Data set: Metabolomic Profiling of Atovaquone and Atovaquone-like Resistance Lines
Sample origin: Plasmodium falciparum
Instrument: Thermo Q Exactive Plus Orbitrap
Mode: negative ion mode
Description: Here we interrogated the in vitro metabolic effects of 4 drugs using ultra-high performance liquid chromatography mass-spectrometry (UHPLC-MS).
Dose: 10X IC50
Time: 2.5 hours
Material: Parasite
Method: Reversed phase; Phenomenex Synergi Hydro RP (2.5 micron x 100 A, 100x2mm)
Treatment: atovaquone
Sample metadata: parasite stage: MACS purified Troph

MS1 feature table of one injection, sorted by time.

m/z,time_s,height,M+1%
189.058,470,2.5e5,-
89.033,470,8.9e4,-
133.051,470,8.9e4,-
218.090,470,3.6e5,-
180.007,470,1.0e5,-
129.032,472,1.1e5,-
325.115,472,6.2e5,13
185.994,472,5.7e5,5
226.012,472,5.4e5,5
216.093,472,5.1e5,-
257.078,472,2.0e5,-
194.956,472,1.6e5,-
198.017,472,1.1e5,-
247.994,472,1.1e5,-
286.024,472,9.7e4,-
210.038,473,5.7e5,9
133.014,473,1.2e5,-
240.049,473,1.1e5,-
423.030,473,2.5e5,13
326.989,473,1.9e5,-
85.008,474,2.5e5,-
127.017,474,1.4e5,-
131.010,474,1.1e5,-
192.958,475,5.5e5,5
287.052,475,4.2e5,11
118.969,475,3.9e5,-
155.011,475,1.9e5,-
286.970,475,1.6e5,-
272.155,475,1.6e5,-
154.015,475,1.4e5,-
152.019,475,1.3e5,-
210.090,475,1.3e5,-
257.004,475,1.2e5,-
274.152,475,1.0e5,-
319.044,475,4.9e5,-
284.155,475,3.5e5,15
156.991,475,2.4e5,-
248.142,475,1.3e5,-
274.962,475,9.8e4,-
265.169,476,2.3e5,-
157.012,476,1.7e5,-
111.004,476,1.4e5,-
208.075,476,1.2e5,-
165.035,476,1.1e5,-
208.983,476,9.7e4,-
139.038,477,1.3e5,-
300.049,477,4.7e5,8
213.071,478,1.9e5,-
130.087,478,1.7e5,-
147.030,478,9.3e4,-
226.145,480,3.3e5,-
323.228,480,3.1e5,18
129.056,480,2.1e5,-
149.045,480,1.9e5,-
171.103,480,1.6e5,-
119.035,480,5.1e5,-
211.074,480,4.9e5,-
192.988,480,4.8e5,-
168.944,480,3.8e5,-
246.978,480,3.4e5,-
186.966,480,2.6e5,-
345.276,480,2.4e5,-
370.010,480,2.4e5,13
208.962,480,2.1e5,-
146.962,480,2.1e5,-
198.054,480,1.6e5,-
311.015,480,1.4e5,-
129.015,480,1.4e5,-
170.941,480,1.3e5,-
264.137,480,1.2e5,-
154.992,480,1.1e5,-
129.039,480,1.1e5,-
248.975,480,1.0e5,-
230.944,480,1.0e5,-
290.044,481,4.4e5,10
432.010,481,2.6e5,13
669.074,481,1.4e5,28
318.077,481,1.2e5,-
416.037,481,1.5e5,-
267.066,482,2.8e5,-
201.017,482,2.0e5,-
285.086,483,2.0e5,-
239.059,483,1.6e5,-
301.059,483,1.2e5,-
271.037,484,2.0e5,-
195.043,485,1.3e5,-
149.043,486,2.5e5,-
151.038,486,1.6e5,-
215.054,486,1.5e5,-
119.032,486,1.5e5,13
254.959,487,2.3e5,-
153.015,487,1.9e5,-
220.996,487,1.1e5,-
140.987,487,9.9e4,-
122.033,487,8.9e4,-
160.999,488,6.4e5,-
145.087,488,2.7e5,-
162.996,488,2.1e5,-
102.957,489,1.1e5,-
140.977,490,9.4e4,-
